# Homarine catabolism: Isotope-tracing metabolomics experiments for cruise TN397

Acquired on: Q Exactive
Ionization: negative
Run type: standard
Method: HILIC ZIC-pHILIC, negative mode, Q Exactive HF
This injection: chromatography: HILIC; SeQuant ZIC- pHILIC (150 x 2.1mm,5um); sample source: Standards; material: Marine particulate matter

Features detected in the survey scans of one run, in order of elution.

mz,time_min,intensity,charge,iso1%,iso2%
84.0192,16.47,2.3e5,-,-,-
104.0244,16.47,2.3e5,-,-,-
139.0504,16.47,1.6e5,-,-,-
79.0290,16.47,1.3e5,-,-,-
94.0400,16.47,1.3e5,-,-,-
154.0614,16.47,9.7e4,-,-,-
80.0242,16.47,9.3e4,-,-,-
180.0773,16.47,6.6e4,-,-,-
96.0444,16.47,6.4e4,-,-,-
123.0667,16.47,6.0e4,-,-,-
69.0163,16.47,6.0e4,-,-,-
109.0509,16.47,5.5e4,-,-,-
156.0406,16.47,5.5e4,-,-,-
99.0553,16.47,5.1e4,-,-,-
167.0569,16.47,4.6e4,-,-,-
113.0234,16.47,4.1e4,-,-,-
133.0398,16.48,2.1e5,-,-,-
61.0169,16.48,1.5e5,-,-,-
129.0912,16.48,1.4e5,-,-,-
164.0823,16.48,1.2e5,-,-,-
213.0738,16.48,9.6e4,-,-,-
97.0032,16.48,7.1e4,-,-,-
217.0727,16.48,5.5e4,-,-,-
232.0840,16.48,5.1e4,-,-,-
174.9405,16.48,5.0e4,-,-,-
109.0033,16.48,5.0e4,-,-,-
126.0187,16.48,4.2e4,-,-,-
168.0772,16.48,4.1e4,-,-,-
66.0166,16.50,9.0e4,-,-,-
61.0361,16.50,7.0e4,-,-,-
158.0545,16.50,5.8e4,-,-,-
149.9620,16.50,5.5e4,-,-,-
178.0729,16.50,4.4e4,-,-,-
190.9744,16.51,2.2e5,-,-,-
191.9752,16.51,8.4e4,-,-,-
96.0193,16.51,7.8e4,-,-,-
141.0660,16.51,5.6e4,-,-,-
222.9296,16.51,5.6e4,-,-,-
218.0680,16.51,5.2e4,-,-,-
139.0616,16.51,5.0e4,-,-,-
150.9587,16.51,4.7e4,-,-,-
156.9424,16.51,4.3e4,-,-,-
214.0802,16.53,7.8e4,-,-,-
134.9810,16.54,2.1e5,-,-,-
83.9930,16.54,1.0e5,-,-,-
99.0077,16.54,6.2e4,-,-,-
82.9599,16.54,5.9e4,-,-,-
61.0094,16.54,5.2e4,-,-,-
143.0706,16.54,4.9e4,-,-,-
72.0079,16.56,1.4e5,-,-,-
172.9763,16.56,9.6e4,-,-,-
135.9442,16.59,3.5e5,-,-,-
213.0886,16.60,5.4e4,-,-,-
207.9531,16.60,4.7e4,-,-,-
115.0058,16.65,6.2e4,-,-,-
121.0591,16.65,6.0e4,-,-,-
61.0360,16.65,5.8e4,-,-,-
165.0410,16.66,6.9e4,-,-,-
219.0885,16.66,5.6e4,-,-,-
112.0030,16.66,4.8e4,-,-,-
167.0569,16.66,4.7e4,-,-,-
176.0824,16.68,7.7e4,-,-,-
203.0570,16.68,6.0e4,-,-,-
153.0298,16.68,5.1e4,-,-,-
109.0033,16.68,4.6e4,-,-,-
156.0407,16.68,4.5e4,-,-,-
116.0788,16.70,4.8e4,-,-,-
237.1244,16.70,4.5e4,-,-,-
216.0889,16.71,1.5e5,-,-,-
196.0625,16.71,1.1e5,-,-,-
199.0735,16.71,8.4e4,-,-,-
135.0191,16.71,8.2e4,-,-,-
172.0510,16.71,7.9e4,-,-,-
149.0825,16.71,7.4e4,-,-,-
61.0038,16.71,7.3e4,-,-,-
185.0463,16.71,5.8e4,-,-,-
190.0618,16.71,5.2e4,-,-,-
218.0680,16.71,4.6e4,-,-,-
124.0506,16.73,5.5e5,-,-,-
113.0346,16.73,2.0e5,-,-,-
96.0080,16.73,1.8e5,-,-,-
162.0778,16.73,1.2e5,-,-,-
132.0194,16.73,1.1e5,-,-,-
188.0937,16.73,8.8e4,-,-,-
162.0302,16.73,8.5e4,-,-,-
149.0348,16.73,6.8e4,-,-,-
211.0736,16.73,6.6e4,-,-,-
93.0196,16.73,5.8e4,-,-,-
158.0546,16.73,5.5e4,-,-,-
218.1047,16.73,4.5e4,-,-,-
130.0500,16.73,4.2e4,-,-,-
152.0458,16.74,1.9e5,-,-,-
127.0139,16.74,4.3e4,-,-,-
166.0616,16.76,1.8e5,-,-,-
201.0779,16.76,1.3e5,-,-,-
84.0273,16.76,1.2e5,-,-,-
107.0369,16.76,1.1e5,-,-,-
125.0711,16.76,5.9e4,-,-,-
114.0551,16.76,4.3e4,-,-,-
84.0080,16.77,2.3e5,-,-,-
108.0386,16.77,1.4e5,-,-,-
176.0572,16.77,7.9e4,-,-,-
191.0933,16.77,7.8e4,-,-,-
108.0444,16.77,7.6e4,-,-,-
200.0574,16.77,7.2e4,-,-,-
92.0130,16.77,6.9e4,-,-,-
103.0291,16.77,6.1e4,-,-,-
182.0466,16.77,6.0e4,-,-,-
160.0702,16.77,5.4e4,-,-,-
203.0934,16.79,8.3e4,-,-,-
169.0513,16.79,8.0e4,-,-,-
214.0807,16.79,8.0e4,-,-,-
131.0434,16.79,7.0e4,-,-,-
241.0844,16.79,6.1e4,-,-,-
112.0142,16.79,5.3e4,-,-,-
85.0283,16.80,1.2e5,-,-,-
213.0888,16.80,1.0e5,-,-,-
137.0541,16.80,9.2e4,-,-,-
69.0163,16.80,5.9e4,-,-,-
141.0297,16.80,5.6e4,-,-,-
187.0733,16.80,5.5e4,-,-,-
207.0885,16.80,5.5e4,-,-,-
170.0466,16.80,5.3e4,-,-,-
93.0003,16.80,5.1e4,-,-,-
151.0698,16.80,4.8e4,-,-,-
174.0416,16.80,4.7e4,-,-,-
155.0453,16.80,4.1e4,-,-,-
61.0271,16.82,1.1e5,-,-,-
222.9299,16.82,4.9e4,-,-,-
146.0464,16.83,5.5e4,-,-,-
117.0911,16.85,6.4e4,-,-,-
143.0705,16.85,6.0e4,-,-,-
124.0506,16.86,5.1e5,-,-,-
174.0667,16.86,1.8e5,-,-,-
100.0029,16.86,1.2e5,-,-,-
108.0323,16.86,4.8e4,-,-,-
96.0318,16.86,4.7e4,-,-,-
76.0028,16.88,3.3e5,-,-,-
213.0893,16.88,7.3e4,-,-,-
256.9468,16.88,4.9e4,-,-,-
109.9410,16.88,4.2e4,-,-,-
99.0553,16.90,5.8e4,-,-,-
108.0557,16.93,1.6e5,-,-,-
249.1458,16.94,8.5e4,-,-,-
114.0551,16.94,5.1e4,-,-,-
143.9148,16.94,5.0e4,-,-,-
103.0390,16.94,4.4e4,-,-,-
187.1448,16.96,4.8e4,-,-,-
199.1701,16.96,4.2e4,-,-,-
128.0708,16.97,7.1e4,-,-,-
91.0389,16.97,4.8e4,-,-,-
157.0863,16.97,4.3e4,-,-,-
133.9842,17.03,1.4e5,-,-,-
117.0031,17.05,4.5e4,-,-,-
117.9277,17.08,2.0e5,-,-,-
122.0349,17.09,3.6e5,-,-,-
99.0077,17.11,5.4e4,-,-,-
94.0398,17.11,4.7e4,-,-,-
61.0011,17.12,4.4e5,-,-,-
214.0807,17.12,8.8e4,-,-,-
114.9330,17.16,9.4e4,-,-,-
214.0805,17.22,6.5e4,-,-,-
80.0107,17.22,4.1e4,-,-,-
61.0273,17.23,1.0e5,-,-,-
149.0541,17.25,4.9e4,-,-,-
114.0550,17.25,4.8e4,-,-,-
61.0040,17.28,7.1e4,-,-,-
122.0350,17.29,4.7e5,-,-,-
107.0369,17.29,5.9e4,-,-,-
61.0075,17.31,4.2e4,-,-,-
159.0306,17.31,4.1e4,-,-,-
135.0190,17.32,5.3e4,-,-,-
61.0013,17.37,3.6e5,-,-,-
156.9424,17.43,4.8e4,-,-,-
116.0788,17.45,4.2e4,-,-,-
91.0389,17.46,6.0e4,-,-,-
115.0139,17.46,4.3e4,-,-,-
94.0036,17.48,1.6e5,-,-,-
121.0590,17.49,4.2e4,-,-,-
230.1048,17.51,5.3e4,-,-,-
177.0412,17.51,4.5e4,-,-,-
133.9842,17.59,1.9e5,-,-,-
92.0495,17.59,1.1e5,-,-,-
218.0679,17.59,4.2e4,-,-,-
76.9868,17.60,5.1e5,-,-,-
84.0192,17.60,1.4e5,-,-,-
61.0271,17.60,9.9e4,-,-,-
200.0574,17.60,5.7e4,-,-,-
151.0392,17.60,4.5e4,-,-,-
229.0842,17.62,6.5e4,-,-,-
82.9599,17.62,6.5e4,-,-,-
199.0735,17.62,5.1e4,-,-,-
112.0505,17.62,4.5e4,-,-,-
123.0302,17.62,4.3e4,-,-,-
149.0542,17.62,4.2e4,-,-,-
131.0434,17.63,4.2e4,-,-,-
137.0541,17.65,6.6e4,-,-,-
93.0447,17.65,6.5e4,-,-,-
99.0077,17.65,4.5e4,-,-,-
124.0542,17.65,4.4e4,-,-,-
